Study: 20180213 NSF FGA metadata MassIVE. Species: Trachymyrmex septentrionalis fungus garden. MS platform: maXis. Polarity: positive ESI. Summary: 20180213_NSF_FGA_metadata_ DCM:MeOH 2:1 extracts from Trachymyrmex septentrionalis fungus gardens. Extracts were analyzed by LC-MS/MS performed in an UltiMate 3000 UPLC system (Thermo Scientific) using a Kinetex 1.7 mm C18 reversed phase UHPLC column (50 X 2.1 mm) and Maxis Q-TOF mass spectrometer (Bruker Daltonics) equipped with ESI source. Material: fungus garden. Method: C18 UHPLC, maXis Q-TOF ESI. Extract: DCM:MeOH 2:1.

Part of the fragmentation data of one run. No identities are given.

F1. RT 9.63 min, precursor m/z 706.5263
m/z & Abund \\
161.000 & 7 \\
177.091 & 7 \\
178.096 & 8 \\
245.065 & 9 \\
257.152 & 9 \\
260.126 & 12 \\
265.174 & 8 \\
278.136 & 7 \\
281.070 & 13 \\
289.177 & 7 \\
292.121 & 9 \\
298.154 & 10 \\
336.220 & 11 \\
337.243 & 8 \\
363.242 & 8 \\
384.319 & 9 \\
390.265 & 9 \\
397.235 & 10 \\
408.204 & 9 \\
425.326 & 7 \\
436.271 & 26 \\
446.324 & 11 \\
467.247 & 13 \\
473.381 & 7 \\
482.278 & 8 \\
492.336 & 12 \\
495.365 & 10 \\
548.396 & 25 \\
549.401 & 7 \\
550.409 & 19 \\
551.503 & 13 \\
582.088 & 8 \\
594.398 & 24 \\
649.398 & 7 \\
704.469 & 9 \\
706.520 & 100 \\

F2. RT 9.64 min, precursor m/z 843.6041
m/z & Abund \\
133.093 & 12 \\
156.065 & 9 \\
187.130 & 10 \\
194.109 & 8 \\
217.105 & 21 \\
221.111 & 7 \\
223.087 & 9 \\
223.144 & 9 \\
237.120 & 8 \\
255.126 & 12 \\
263.139 & 8 \\
286.893 & 7 \\
296.151 & 9 \\
296.255 & 12 \\
337.115 & 7 \\
346.127 & 10 \\
391.162 & 8 \\
427.259 & 9 \\
436.282 & 12 \\
498.338 & 8 \\
575.421 & 8 \\
603.388 & 7 \\
607.463 & 9 \\
649.472 & 12 \\
686.964 & 7 \\
700.488 & 9 \\
731.491 & 14 \\
745.608 & 8 \\
761.609 & 24 \\
762.614 & 9 \\
783.603 & 9 \\
784.583 & 10 \\
785.538 & 8 \\
800.551 & 8 \\
841.351 & 8 \\
843.610 & 100 \\

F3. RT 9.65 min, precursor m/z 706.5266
m/z & Abund \\
97.064 & 20 \\
134.056 & 13 \\
164.113 & 14 \\
173.132 & 11 \\
177.083 & 100 \\
178.087 & 19 \\
179.111 & 15 \\
193.121 & 20 \\
195.000 & 14 \\
214.119 & 10 \\
242.114 & 11 \\
254.137 & 15 \\
265.176 & 17 \\
266.173 & 11 \\
281.044 & 9 \\
281.208 & 21 \\
299.061 & 9 \\
316.975 & 13 \\
331.273 & 12 \\
337.232 & 27 \\
353.251 & 11 \\
380.225 & 10 \\
425.328 & 11 \\
436.287 & 11 \\
438.288 & 18 \\
497.386 & 9 \\
517.665 & 15 \\
548.390 & 15 \\
551.404 & 11 \\
551.497 & 20 \\
593.360 & 10 \\
594.400 & 30 \\
605.459 & 18 \\
702.613 & 10 \\
704.486 & 11 \\
706.529 & 41 \\

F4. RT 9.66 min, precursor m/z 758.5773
m/z & Abund \\
126.054 & 29 \\
138.052 & 60 \\
139.058 & 6 \\
144.064 & 19 \\
168.064 & 31 \\
186.075 & 45 \\
204.086 & 100 \\
205.090 & 7 \\

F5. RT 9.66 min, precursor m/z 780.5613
m/z & Abund \\
126.054 & 1 \\
138.057 & 2 \\
168.062 & 1 \\
186.076 & 2 \\
191.009 & 2 \\
194.997 & 1 \\
204.094 & 2 \\
218.085 & 1 \\
223.059 & 1 \\
226.069 & 5 \\
232.115 & 1 \\
263.202 & 1 \\
280.250 & 1 \\
283.205 & 1 \\
284.112 & 1 \\
308.111 & 1 \\
308.962 & 2 \\
309.129 & 2 \\
357.063 & 1 \\
395.373 & 1 \\
430.074 & 1 \\
524.222 & 1 \\
524.322 & 15 \\
525.328 & 3 \\
538.292 & 1 \\
538.338 & 8 \\
539.340 & 6 \\
540.343 & 1 \\
575.432 & 3 \\
576.431 & 1 \\
578.479 & 1 \\
583.084 & 1 \\
655.001 & 1 \\
719.516 & 2 \\
721.516 & 1 \\
780.560 & 100 \\

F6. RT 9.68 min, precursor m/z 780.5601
m/z & Abund \\
137.130 & 1 \\
138.053 & 4 \\
139.058 & 1 \\
144.062 & 1 \\
178.098 & 1 \\
186.065 & 1 \\
200.987 & 1 \\
219.096 & 1 \\
226.066 & 3 \\
265.193 & 1 \\
284.101 & 1 \\
309.146 & 1 \\
344.982 & 1 \\
374.108 & 1 \\
404.170 & 1 \\
452.366 & 1 \\
453.215 & 1 \\
478.351 & 1 \\
524.318 & 14 \\
524.378 & 1 \\
525.222 & 1 \\
525.323 & 3 \\
534.189 & 1 \\
538.286 & 1 \\
538.332 & 11 \\
539.339 & 6 \\
554.966 & 1 \\
575.416 & 2 \\
575.453 & 1 \\
585.117 & 1 \\
719.503 & 1 \\
719.544 & 1 \\
720.519 & 1 \\
775.574 & 1 \\
778.408 & 1 \\
780.557 & 100 \\

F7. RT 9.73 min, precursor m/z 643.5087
m/z & Abund \\
135.079 & 6 \\
137.007 & 8 \\
140.073 & 5 \\
148.120 & 6 \\
173.082 & 6 \\
176.146 & 6 \\
177.031 & 4 \\
177.088 & 100 \\
178.083 & 5 \\
193.120 & 28 \\
194.122 & 5 \\
206.963 & 4 \\
212.063 & 6 \\
223.216 & 6 \\
233.174 & 4 \\
245.236 & 5 \\
251.199 & 7 \\
265.182 & 9 \\
267.093 & 5 \\
305.108 & 5 \\
308.108 & 5 \\
337.234 & 54 \\
338.231 & 6 \\
353.270 & 13 \\
364.355 & 15 \\
365.353 & 6 \\
409.294 & 5 \\
409.761 & 8 \\
463.307 & 6 \\
497.386 & 19 \\
498.385 & 14 \\
522.959 & 5 \\
541.464 & 6 \\
583.302 & 5 \\
641.349 & 4 \\
641.404 & 6 \\

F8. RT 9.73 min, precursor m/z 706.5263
m/z & Abund \\
114.052 & 15 \\
125.131 & 12 \\
149.093 & 11 \\
170.055 & 11 \\
193.124 & 14 \\
225.079 & 17 \\
235.236 & 13 \\
266.194 & 16 \\
284.806 & 15 \\
288.112 & 12 \\
289.122 & 11 \\
290.173 & 14 \\
306.131 & 11 \\
316.208 & 16 \\
329.134 & 12 \\
344.181 & 11 \\
346.283 & 18 \\
362.187 & 14 \\
425.307 & 16 \\
438.280 & 11 \\
492.324 & 35 \\
493.200 & 14 \\
494.341 & 15 \\
550.407 & 10 \\
551.343 & 11 \\
551.501 & 28 \\
553.521 & 13 \\
564.512 & 12 \\
579.351 & 13 \\
594.398 & 43 \\
595.392 & 28 \\
596.398 & 11 \\
703.382 & 11 \\
704.484 & 14 \\
704.543 & 11 \\
706.530 & 100 \\

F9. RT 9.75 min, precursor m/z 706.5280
m/z & Abund \\
178.100 & 34 \\
191.092 & 30 \\
200.105 & 34 \\
225.045 & 32 \\
259.091 & 53 \\
266.929 & 41 \\
270.111 & 33 \\
300.060 & 29 \\
306.145 & 96 \\
315.052 & 35 \\
318.205 & 34 \\
343.203 & 43 \\
362.193 & 71 \\
390.197 & 34 \\
392.265 & 30 \\
393.274 & 35 \\
393.312 & 32 \\
408.194 & 30 \\
419.250 & 33 \\
432.285 & 35 \\
446.327 & 44 \\
448.359 & 43 \\
476.359 & 41 \\
483.316 & 43 \\
485.294 & 32 \\
492.322 & 37 \\
521.331 & 41 \\
529.468 & 34 \\
549.413 & 43 \\
551.309 & 33 \\
551.502 & 38 \\
552.500 & 36 \\
594.402 & 100 \\
595.415 & 85 \\
703.503 & 44 \\
704.416 & 30 \\

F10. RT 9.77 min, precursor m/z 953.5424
m/z & Abund \\
108.050 & 7 \\
121.069 & 8 \\
148.081 & 5 \\
150.071 & 5 \\
163.105 & 12 \\
164.111 & 6 \\
205.126 & 7 \\
219.103 & 5 \\
385.173 & 5 \\
415.174 & 16 \\
471.195 & 6 \\
471.225 & 7 \\
563.229 & 100 \\
564.170 & 4 \\
564.226 & 21 \\
619.294 & 41 \\
620.290 & 19 \\
675.354 & 32 \\
676.359 & 18 \\
677.349 & 4 \\
678.037 & 4 \\
711.283 & 7 \\
731.424 & 22 \\
732.435 & 18 \\
768.335 & 6 \\

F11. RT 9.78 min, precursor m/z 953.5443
m/z & Abund \\
205.127 & 13 \\
206.124 & 7 \\
223.077 & 5 \\
267.128 & 7 \\
389.188 & 5 \\
406.175 & 5 \\
415.171 & 12 \\
415.299 & 5 \\
471.269 & 7 \\
511.289 & 6 \\
513.262 & 5 \\
527.299 & 6 \\
563.231 & 100 \\
564.178 & 7 \\
564.257 & 24 \\
569.304 & 5 \\
619.289 & 49 \\
620.292 & 48 \\
621.302 & 5 \\
622.022 & 8 \\
675.359 & 48 \\
676.324 & 6 \\
676.370 & 16 \\
677.355 & 10 \\
711.302 & 10 \\
729.286 & 11 \\
731.293 & 6 \\
731.420 & 47 \\
732.424 & 31 \\
733.405 & 11 \\
736.137 & 9 \\
763.083 & 6 \\
786.332 & 6 \\
823.431 & 5 \\
824.419 & 5 \\
848.683 & 5 \\

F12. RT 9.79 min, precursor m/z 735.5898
m/z & Abund \\
163.107 & 11 \\
164.122 & 5 \\
192.101 & 6 \\
233.139 & 5 \\
236.151 & 5 \\
242.124 & 6 \\
279.130 & 9 \\
279.179 & 5 \\
280.103 & 7 \\
280.138 & 7 \\
297.154 & 5 \\
350.196 & 4 \\
364.252 & 6 \\
382.149 & 5 \\
383.259 & 5 \\
391.259 & 100 \\
392.253 & 10 \\
393.261 & 5 \\
409.230 & 6 \\
409.272 & 36 \\
410.276 & 13 \\
428.280 & 9 \\
493.397 & 12 \\
493.434 & 8 \\
494.401 & 5 \\
521.393 & 35 \\
522.397 & 10 \\
539.416 & 8 \\
540.416 & 5 \\
623.462 & 7 \\
624.281 & 5 \\
651.529 & 9 \\
652.524 & 5 \\
732.400 & 10 \\
733.464 & 7 \\
735.593 & 13 \\

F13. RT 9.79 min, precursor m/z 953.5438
m/z & Abund \\
163.110 & 17 \\
163.147 & 7 \\
205.123 & 7 \\
206.128 & 5 \\
217.109 & 5 \\
255.091 & 4 \\
312.171 & 4 \\
357.011 & 4 \\
415.175 & 16 \\
416.189 & 6 \\
457.179 & 4 \\
471.229 & 9 \\
528.300 & 8 \\
563.224 & 100 \\
564.231 & 43 \\
619.204 & 5 \\
619.288 & 60 \\
620.293 & 14 \\
675.349 & 33 \\
676.349 & 22 \\
677.364 & 6 \\
711.279 & 9 \\
712.270 & 7 \\
729.291 & 15 \\
730.333 & 5 \\
731.301 & 6 \\
731.408 & 20 \\
732.416 & 10 \\
733.424 & 6 \\
785.357 & 6 \\

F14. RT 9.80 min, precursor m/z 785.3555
m/z & Abund \\
107.050 & 42 \\
108.050 & 10 \\
149.053 & 14 \\
164.112 & 26 \\
185.076 & 23 \\
191.072 & 11 \\
205.119 & 42 \\
205.164 & 22 \\
219.169 & 32 \\
220.163 & 10 \\
249.106 & 10 \\
307.135 & 23 \\
350.125 & 10 \\
351.156 & 19 \\
391.258 & 22 \\
397.158 & 9 \\
415.176 & 35 \\
416.181 & 17 \\
457.219 & 13 \\
539.508 & 10 \\
563.171 & 11 \\
563.224 & 100 \\
564.190 & 14 \\
564.229 & 17 \\
565.235 & 13 \\
619.292 & 72 \\
619.417 & 17 \\
620.275 & 15 \\
621.312 & 19 \\
622.025 & 11 \\
625.358 & 12 \\
669.494 & 10 \\
711.280 & 11 \\
769.371 & 10 \\
782.539 & 11 \\
783.183 & 10 \\

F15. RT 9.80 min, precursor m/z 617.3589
m/z & Abund \\
219.174 & 100 \\
219.244 & 7 \\
220.138 & 5 \\
220.179 & 29 \\
245.158 & 6 \\
246.189 & 6 \\
259.117 & 5 \\
259.283 & 5 \\
283.184 & 5 \\
317.095 & 7 \\
329.947 & 6 \\
333.114 & 27 \\
333.945 & 6 \\
334.115 & 10 \\
335.093 & 6 \\
336.119 & 15 \\
338.101 & 7 \\
351.125 & 28 \\
353.129 & 13 \\
362.097 & 8 \\
364.359 & 7 \\
364.381 & 8 \\
419.124 & 5 \\
435.103 & 6 \\
456.014 & 7 \\
477.273 & 6 \\
477.982 & 7 \\
493.181 & 9 \\
540.018 & 10 \\
551.282 & 6 \\
558.011 & 5 \\
569.284 & 6 \\
572.424 & 6 \\

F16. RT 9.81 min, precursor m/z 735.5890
m/z & Abund \\
148.069 & 14 \\
163.110 & 20 \\
164.120 & 17 \\
218.084 & 18 \\
233.097 & 11 \\
233.126 & 10 \\
279.140 & 27 \\
280.135 & 10 \\
285.161 & 15 \\
298.148 & 12 \\
391.257 & 100 \\
392.259 & 68 \\
409.184 & 9 \\
409.265 & 31 \\
428.337 & 6 \\
429.272 & 9 \\
463.414 & 6 \\
493.398 & 20 \\
495.402 & 10 \\
511.350 & 12 \\
521.389 & 22 \\
522.316 & 13 \\
540.413 & 20 \\
570.328 & 12 \\
571.320 & 12 \\
577.475 & 7 \\
578.447 & 12 \\
621.495 & 10 \\
623.446 & 13 \\
673.635 & 5 \\
727.888 & 12 \\
731.415 & 8 \\
732.418 & 32 \\
733.425 & 15 \\
733.652 & 12 \\
735.596 & 35 \\

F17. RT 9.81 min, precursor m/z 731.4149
m/z & Abund \\
111.046 & 11 \\
121.065 & 8 \\
128.064 & 7 \\
149.057 & 16 \\
159.099 & 8 \\
163.108 & 100 \\
164.117 & 7 \\
170.083 & 38 \\
171.082 & 7 \\
177.120 & 15 \\
188.096 & 11 \\
203.098 & 9 \\
205.123 & 17 \\
227.134 & 6 \\
231.087 & 9 \\
236.198 & 7 \\
315.148 & 7 \\
324.142 & 6 \\
381.294 & 8 \\
390.963 & 6 \\
391.197 & 6 \\
391.264 & 8 \\
397.159 & 8 \\
409.292 & 6 \\
467.230 & 6 \\
521.396 & 33 \\
527.300 & 6 \\
537.284 & 7 \\
537.316 & 7 \\
539.413 & 8 \\
564.220 & 9 \\
569.301 & 9 \\
569.334 & 9 \\
589.503 & 9 \\
728.547 & 8 \\
731.413 & 65 \\

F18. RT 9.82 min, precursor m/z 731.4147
m/z & Abund \\
119.084 & 7 \\
126.053 & 15 \\
148.089 & 12 \\
149.053 & 11 \\
163.109 & 100 \\
164.119 & 20 \\
167.992 & 11 \\
170.078 & 19 \\
179.073 & 10 \\
206.122 & 8 \\
209.124 & 7 \\
220.176 & 8 \\
231.107 & 7 \\
232.095 & 7 \\
233.125 & 7 \\
249.111 & 6 \\
251.133 & 16 \\
328.874 & 6 \\
333.301 & 10 \\
409.285 & 6 \\
436.230 & 5 \\
457.205 & 6 \\
471.487 & 7 \\
517.442 & 5 \\
521.352 & 6 \\
536.936 & 7 \\
563.221 & 16 \\
570.321 & 5 \\
571.660 & 6 \\
576.497 & 8 \\
578.458 & 8 \\
671.528 & 7 \\
704.966 & 5 \\
727.953 & 7 \\
729.423 & 7 \\
731.423 & 42 \\

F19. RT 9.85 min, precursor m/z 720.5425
m/z & Abund \\
149.126 & 20 \\
191.144 & 20 \\
194.997 & 38 \\
199.966 & 16 \\
204.102 & 16 \\
239.095 & 16 \\
261.111 & 13 \\
278.023 & 14 \\
311.312 & 12 \\
317.190 & 12 \\
324.141 & 27 \\
327.086 & 16 \\
340.177 & 26 \\
392.279 & 16 \\
410.289 & 15 \\
412.350 & 14 \\
419.216 & 15 \\
436.261 & 20 \\
440.155 & 20 \\
452.312 & 14 \\
453.319 & 25 \\
481.235 & 12 \\
496.284 & 28 \\
497.289 & 37 \\
548.369 & 15 \\
549.375 & 19 \\
565.422 & 27 \\
566.404 & 21 \\
567.455 & 14 \\
589.378 & 19 \\
601.397 & 12 \\
608.403 & 57 \\
609.414 & 16 \\
612.906 & 15 \\
625.498 & 14 \\
720.539 & 100 \\

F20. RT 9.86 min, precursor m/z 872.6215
m/z & Abund \\
258.987 & 5 \\
263.123 & 7 \\
272.167 & 5 \\
280.114 & 4 \\
305.093 & 6 \\
318.170 & 8 \\
352.201 & 4 \\
362.161 & 5 \\
363.157 & 6 \\
364.165 & 6 \\
374.191 & 4 \\
375.200 & 5 \\
397.230 & 5 \\
413.327 & 6 \\
437.229 & 6 \\
496.310 & 4 \\
525.857 & 7 \\
535.390 & 4 \\
569.410 & 8 \\
589.366 & 4 \\
644.426 & 4 \\
648.354 & 5 \\
652.825 & 4 \\
700.474 & 10 \\
701.435 & 5 \\
701.487 & 4 \\
716.367 & 4 \\
758.017 & 6 \\
811.529 & 4 \\
812.604 & 19 \\
813.612 & 8 \\
814.605 & 4 \\
816.606 & 4 \\
870.452 & 4 \\
870.602 & 22 \\
872.623 & 100 \\

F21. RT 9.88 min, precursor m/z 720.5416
m/z & Abund \\
124.080 & 5 \\
173.129 & 5 \\
195.003 & 13 \\
217.089 & 6 \\
231.092 & 5 \\
234.150 & 5 \\
260.128 & 7 \\
263.139 & 4 \\
278.149 & 7 \\
324.137 & 11 \\
325.146 & 6 \\
327.082 & 8 \\
342.149 & 5 \\
390.259 & 6 \\
391.231 & 5 \\
391.269 & 4 \\
392.265 & 6 \\
410.294 & 4 \\
420.223 & 7 \\
436.271 & 18 \\
439.438 & 4 \\
452.301 & 8 \\
453.208 & 5 \\
454.267 & 6 \\
466.719 & 4 \\
490.267 & 4 \\
496.292 & 15 \\
496.381 & 5 \\
548.396 & 20 \\
566.400 & 4 \\
592.594 & 5 \\
608.422 & 52 \\
609.421 & 16 \\
611.433 & 5 \\
686.431 & 4 \\
720.539 & 100 \\

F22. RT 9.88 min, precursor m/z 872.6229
m/z & Abund \\
122.069 & 6 \\
131.032 & 8 \\
171.059 & 7 \\
172.064 & 5 \\
195.001 & 4 \\
270.151 & 5 \\
273.149 & 5 \\
295.166 & 5 \\
314.133 & 5 \\
319.074 & 7 \\
323.106 & 4 \\
335.173 & 3 \\
345.224 & 4 \\
349.199 & 4 \\
359.254 & 5 \\
362.156 & 7 \\
380.161 & 13 \\
478.022 & 5 \\
511.066 & 5 \\
535.478 & 3 \\
570.393 & 4 \\
589.342 & 6 \\
592.359 & 3 \\
598.197 & 5 \\
636.964 & 4 \\
672.278 & 4 \\
700.452 & 4 \\
760.509 & 3 \\
769.009 & 5 \\
786.490 & 5 \\
812.603 & 14 \\
828.171 & 4 \\
831.650 & 3 \\
851.809 & 3 \\
870.610 & 20 \\
872.629 & 100 \\

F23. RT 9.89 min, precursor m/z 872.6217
m/z & Abund \\
135.076 & 4 \\
244.120 & 6 \\
245.169 & 5 \\
265.069 & 4 \\
277.102 & 4 \\
298.146 & 5 \\
317.155 & 3 \\
325.118 & 7 \\
334.122 & 6 \\
334.166 & 6 \\
359.175 & 7 \\
362.159 & 10 \\
380.187 & 5 \\
381.146 & 3 \\
433.266 & 5 \\
495.224 & 4 \\
567.271 & 5 \\
655.233 & 4 \\
701.475 & 7 \\
755.532 & 6 \\
756.567 & 3 \\
758.476 & 5 \\
760.476 & 5 \\
760.537 & 4 \\
762.501 & 3 \\
775.380 & 4 \\
810.624 & 4 \\
812.598 & 15 \\
812.984 & 5 \\
814.615 & 8 \\
826.503 & 3 \\
865.418 & 3 \\
868.649 & 3 \\
869.575 & 5 \\
870.609 & 12 \\
872.618 & 100 \\

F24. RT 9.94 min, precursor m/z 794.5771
m/z & Abund \\
123.033 & 1 \\
138.058 & 3 \\
139.049 & 1 \\
144.067 & 2 \\
199.147 & 1 \\
204.086 & 3 \\
225.109 & 1 \\
226.066 & 2 \\
227.193 & 1 \\
261.115 & 1 \\
277.094 & 1 \\
284.105 & 1 \\
294.059 & 1 \\
345.157 & 1 \\
350.272 & 1 \\
362.168 & 1 \\
380.787 & 2 \\
502.220 & 2 \\
512.352 & 1 \\
522.295 & 1 \\
524.317 & 16 \\
525.319 & 7 \\
526.327 & 3 \\
551.834 & 1 \\
552.348 & 5 \\
553.347 & 5 \\
553.439 & 2 \\
591.510 & 1 \\
652.010 & 1 \\
747.734 & 1 \\
752.985 & 1 \\
790.571 & 2 \\
791.492 & 1 \\
791.584 & 4 \\
792.576 & 3 \\
794.576 & 100 \\

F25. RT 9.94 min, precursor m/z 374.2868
m/z & Abund \\
149.023 & 2 \\
149.060 & 3 \\
150.033 & 2 \\
151.023 & 3 \\
163.037 & 2 \\
176.037 & 2 \\
180.103 & 1 \\
193.085 & 2 \\
200.960 & 2 \\
210.038 & 2 \\
277.170 & 1 \\
277.815 & 1 \\
374.285 & 100 \\

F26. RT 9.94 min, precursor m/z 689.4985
m/z & Abund \\
149.135 & 9 \\
168.065 & 7 \\
210.079 & 4 \\
219.171 & 5 \\
223.146 & 6 \\
225.040 & 4 \\
227.119 & 5 \\
230.192 & 4 \\
253.099 & 7 \\
315.815 & 6 \\
353.088 & 6 \\
384.322 & 7 \\
447.225 & 7 \\
449.326 & 6 \\
465.240 & 16 \\
466.266 & 8 \\
468.189 & 6 \\
474.722 & 5 \\
505.341 & 3 \\
509.475 & 4 \\
532.450 & 4 \\
538.494 & 6 \\
575.387 & 4 \\
577.384 & 50 \\
578.297 & 5 \\
578.375 & 16 \\
579.388 & 4 \\
615.348 & 5 \\
629.483 & 7 \\
630.601 & 3 \\
648.852 & 4 \\
649.477 & 4 \\
686.443 & 4 \\
686.612 & 5 \\
687.688 & 5 \\
689.494 & 100 \\

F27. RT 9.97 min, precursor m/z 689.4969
m/z & Abund \\
115.961 & 3 \\
149.057 & 4 \\
178.041 & 3 \\
272.120 & 4 \\
351.186 & 3 \\
364.356 & 2 \\
383.160 & 2 \\
403.241 & 2 \\
410.101 & 2 \\
422.253 & 3 \\
444.829 & 2 \\
460.315 & 2 \\
465.236 & 3 \\
465.278 & 2 \\
496.738 & 2 \\
510.426 & 2 \\
523.426 & 3 \\
531.442 & 3 \\
533.386 & 3 \\
534.405 & 2 \\
535.475 & 2 \\
537.484 & 2 \\
557.464 & 1 \\
564.533 & 2 \\
572.432 & 2 \\
577.282 & 2 \\
577.370 & 28 \\
578.386 & 2 \\
579.380 & 7 \\
581.375 & 2 \\
583.603 & 2 \\
645.387 & 2 \\
651.426 & 2 \\
687.400 & 2 \\
687.446 & 2 \\
689.496 & 100 \\

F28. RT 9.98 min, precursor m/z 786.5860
m/z & Abund \\
99.076 & 5 \\
158.963 & 4 \\
169.156 & 4 \\
195.113 & 5 \\
221.067 & 5 \\
222.841 & 5 \\
223.093 & 6 \\
263.147 & 3 \\
305.139 & 3 \\
337.092 & 4 \\
341.220 & 4 \\
348.179 & 5 \\
375.103 & 3 \\
453.974 & 3 \\
460.311 & 3 \\
461.088 & 3 \\
474.300 & 3 \\
549.483 & 4 \\
560.286 & 3 \\
560.339 & 3 \\
562.316 & 3 \\
562.360 & 4 \\
562.660 & 4 \\
618.506 & 4 \\
637.266 & 4 \\
672.435 & 10 \\
674.454 & 18 \\
674.497 & 9 \\
675.469 & 3 \\
730.494 & 4 \\
730.786 & 3 \\
769.267 & 4 \\
784.105 & 4 \\
784.568 & 12 \\
784.591 & 11 \\
786.589 & 100 \\

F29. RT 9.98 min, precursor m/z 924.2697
m/z & Abund \\
147.040 & 9 \\
149.041 & 13 \\
223.059 & 18 \\
225.040 & 13 \\
266.134 & 5 \\
266.992 & 10 \\
267.010 & 10 \\
268.972 & 11 \\
281.050 & 20 \\
299.065 & 11 \\
300.054 & 7 \\
309.286 & 6 \\
341.014 & 14 \\
343.013 & 5 \\
355.070 & 100 \\
356.066 & 33 \\
357.064 & 18 \\
359.027 & 35 \\
360.984 & 5 \\
361.035 & 8 \\
371.099 & 22 \\
372.099 & 18 \\
373.106 & 10 \\
374.109 & 5 \\
429.087 & 49 \\
430.088 & 19 \\
431.077 & 5 \\
445.119 & 26 \\
446.115 & 8 \\
503.172 & 6 \\
521.116 & 7 \\
621.421 & 6 \\
625.457 & 6 \\
772.581 & 5 \\
773.563 & 5 \\
844.031 & 8 \\

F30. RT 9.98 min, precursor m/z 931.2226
m/z & Abund \\
169.051 & 8 \\
225.055 & 8 \\
236.125 & 9 \\
263.232 & 12 \\
291.270 & 8 \\
297.085 & 12 \\
301.062 & 8 \\
302.985 & 5 \\
307.027 & 8 \\
340.035 & 9 \\
355.063 & 15 \\
356.061 & 11 \\
357.062 & 14 \\
372.100 & 13 \\
373.112 & 11 \\
395.139 & 13 \\
417.037 & 17 \\
431.077 & 9 \\
444.214 & 7 \\
445.110 & 8 \\
467.340 & 8 \\
471.252 & 8 \\
493.046 & 5 \\
615.462 & 6 \\
769.474 & 8 \\
794.938 & 5 \\
824.914 & 6 \\
850.083 & 7 \\
861.603 & 7 \\
867.596 & 8 \\
868.906 & 5 \\
899.009 & 5 \\
902.582 & 7 \\
928.465 & 6 \\
929.228 & 100 \\
931.223 & 65 \\

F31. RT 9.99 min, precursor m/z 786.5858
m/z & Abund \\
111.062 & 4 \\
124.083 & 4 \\
133.088 & 5 \\
149.131 & 4 \\
219.167 & 4 \\
259.930 & 4 \\
293.177 & 3 \\
297.099 & 3 \\
299.108 & 5 \\
301.206 & 4 \\
337.122 & 4 \\
341.178 & 5 \\
348.176 & 5 \\
365.105 & 7 \\
369.079 & 4 \\
424.260 & 4 \\
451.184 & 6 \\
473.056 & 3 \\
545.335 & 4 \\
549.472 & 5 \\
550.465 & 6 \\
558.983 & 3 \\
562.346 & 5 \\
566.324 & 3 \\
583.525 & 3 \\
622.033 & 5 \\
640.950 & 3 \\
674.444 & 4 \\
675.449 & 10 \\
695.345 & 3 \\
729.531 & 3 \\
745.450 & 3 \\
784.087 & 7 \\
784.125 & 5 \\
784.577 & 10 \\
786.588 & 100 \\

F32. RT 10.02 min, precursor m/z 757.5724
m/z & Abund \\
126.054 & 3 \\
168.134 & 3 \\
195.014 & 4 \\
258.174 & 3 \\
281.080 & 3 \\
287.178 & 4 \\
294.214 & 3 \\
313.203 & 5 \\
338.189 & 4 \\
356.981 & 3 \\
363.000 & 3 \\
369.405 & 3 \\
376.241 & 3 \\
388.268 & 3 \\
403.054 & 4 \\
419.233 & 4 \\
428.324 & 5 \\
431.249 & 7 \\
432.239 & 3 \\
465.008 & 4 \\
515.313 & 3 \\
515.385 & 15 \\
516.383 & 4 \\
542.210 & 3 \\
543.366 & 6 \\
559.019 & 3 \\
581.639 & 3 \\
588.237 & 3 \\
602.444 & 3 \\
645.437 & 11 \\
646.462 & 7 \\
667.922 & 3 \\
687.512 & 3 \\
692.484 & 4 \\
692.522 & 4 \\
757.569 & 100 \\

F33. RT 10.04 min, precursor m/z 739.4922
m/z & Abund \\
117.964 & 14 \\
167.059 & 14 \\
206.135 & 8 \\
207.065 & 9 \\
244.136 & 7 \\
256.153 & 14 \\
273.063 & 8 \\
279.136 & 17 \\
331.210 & 9 \\
336.259 & 7 \\
349.150 & 7 \\
358.145 & 12 \\
363.263 & 8 \\
391.258 & 24 \\
392.257 & 7 \\
409.276 & 9 \\
457.239 & 7 \\
498.989 & 12 \\
521.379 & 8 \\
567.209 & 10 \\
583.252 & 11 \\
624.377 & 13 \\
639.314 & 17 \\
645.464 & 7 \\
655.957 & 7 \\
660.178 & 7 \\
671.010 & 8 \\
681.270 & 9 \\
682.271 & 10 \\
701.432 & 7 \\
735.451 & 11 \\
735.543 & 8 \\
736.582 & 10 \\
737.123 & 7 \\
737.261 & 13 \\
739.500 & 100 \\

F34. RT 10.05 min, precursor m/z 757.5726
m/z & Abund \\
101.069 & 8 \\
138.056 & 5 \\
138.130 & 7 \\
188.951 & 5 \\
203.122 & 4 \\
212.086 & 5 \\
217.093 & 4 \\
220.170 & 5 \\
231.057 & 6 \\
235.166 & 4 \\
252.161 & 5 \\
262.092 & 4 \\
306.186 & 4 \\
349.227 & 4 \\
391.315 & 6 \\
393.055 & 4 \\
423.128 & 4 \\
424.981 & 3 \\
431.262 & 11 \\
433.217 & 4 \\
461.931 & 5 \\
471.319 & 4 \\
511.167 & 4 \\
515.374 & 11 \\
516.373 & 5 \\
516.500 & 4 \\
533.319 & 3 \\
534.318 & 6 \\
543.368 & 10 \\
580.388 & 5 \\
637.362 & 6 \\
645.441 & 13 \\
646.440 & 7 \\
647.444 & 7 \\
689.498 & 4 \\
757.565 & 100 \\

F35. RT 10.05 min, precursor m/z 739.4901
m/z & Abund \\
153.047 & 11 \\
171.060 & 18 \\
181.993 & 8 \\
188.984 & 12 \\
212.135 & 9 \\
216.921 & 11 \\
221.046 & 9 \\
231.967 & 14 \\
237.159 & 8 \\
245.124 & 8 \\
267.133 & 12 \\
299.254 & 14 \\
327.223 & 9 \\
364.247 & 9 \\
391.025 & 12 \\
391.218 & 9 \\
391.266 & 8 \\
392.283 & 7 \\
397.099 & 9 \\
474.277 & 9 \\
520.880 & 8 \\
521.398 & 8 \\
541.292 & 11 \\
565.025 & 9 \\
569.376 & 8 \\
575.461 & 9 \\
600.987 & 10 \\
603.999 & 8 \\
605.205 & 9 \\
681.287 & 9 \\
683.317 & 8 \\
736.586 & 9 \\
737.470 & 13 \\
737.523 & 27 \\
737.640 & 12 \\
739.499 & 100 \\

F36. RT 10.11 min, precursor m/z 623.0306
m/z & Abund \\
245.938 & 4 \\
269.935 & 9 \\
274.933 & 5 \\
287.948 & 5 \\
289.944 & 11 \\
290.928 & 4 \\
309.955 & 4 \\
329.958 & 4 \\
331.953 & 11 \\
351.961 & 8 \\
352.949 & 6 \\
353.953 & 5 \\
391.972 & 4 \\
393.968 & 21 \\
395.968 & 7 \\
413.974 & 16 \\
414.967 & 5 \\
415.971 & 15 \\
455.985 & 12 \\
457.988 & 9 \\
475.992 & 22 \\
477.987 & 33 \\
479.002 & 5 \\
540.008 & 100 \\
541.008 & 14 \\
558.019 & 27 \\
559.024 & 5 \\
623.033 & 80 \\

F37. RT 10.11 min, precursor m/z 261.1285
m/z & Abund \\
106.856 & 11 \\
171.079 & 8 \\
205.121 & 7 \\
217.163 & 3 \\
225.881 & 7 \\
261.131 & 100 \\

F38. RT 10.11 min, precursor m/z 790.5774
m/z & Abund \\
108.053 & 7 \\
124.086 & 8 \\
230.107 & 10 \\
233.071 & 10 \\
245.238 & 6 \\
248.034 & 6 \\
299.252 & 7 \\
300.280 & 7 \\
308.296 & 7 \\
423.111 & 5 \\
434.358 & 6 \\
437.174 & 7 \\
440.845 & 6 \\
444.020 & 8 \\
465.245 & 6 \\
486.356 & 6 \\
507.165 & 7 \\
523.021 & 7 \\
548.397 & 10 \\
622.409 & 7 \\
675.474 & 6 \\
677.476 & 5 \\
678.451 & 14 \\
679.450 & 6 \\
682.295 & 7 \\
685.412 & 6 \\
706.999 & 5 \\
723.496 & 5 \\
729.516 & 7 \\
786.523 & 6 \\
786.586 & 11 \\
786.645 & 6 \\
787.602 & 14 \\
788.597 & 9 \\
788.685 & 5 \\
790.582 & 100 \\

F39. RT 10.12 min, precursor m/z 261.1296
m/z & Abund \\
116.040 & 19 \\
120.075 & 9 \\
183.087 & 9 \\
202.863 & 10 \\
204.857 & 10 \\
214.007 & 11 \\
218.184 & 14 \\
230.867 & 11 \\
245.902 & 10 \\
246.898 & 9 \\
259.125 & 9 \\
261.132 & 100 \\

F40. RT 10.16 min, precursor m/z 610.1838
m/z & Abund \\
147.064 & 25 \\
149.042 & 44 \\
149.067 & 6 \\
151.032 & 7 \\
167.058 & 15 \\
177.160 & 7 \\
208.037 & 8 \\
221.080 & 23 \\
221.204 & 6 \\
239.092 & 36 \\
266.998 & 24 \\
267.998 & 8 \\
281.051 & 27 \\
282.054 & 12 \\
283.026 & 6 \\
285.006 & 32 \\
286.005 & 18 \\
299.061 & 55 \\
300.063 & 11 \\
301.057 & 7 \\
307.061 & 7 \\
309.326 & 8 \\
310.305 & 11 \\
311.310 & 7 \\
326.963 & 6 \\
344.975 & 14 \\
345.971 & 7 \\
355.068 & 100 \\
356.069 & 23 \\
357.073 & 13 \\
400.980 & 23 \\
401.984 & 20 \\
402.997 & 9 \\
415.038 & 12 \\
418.988 & 20 \\
419.989 & 7 \\
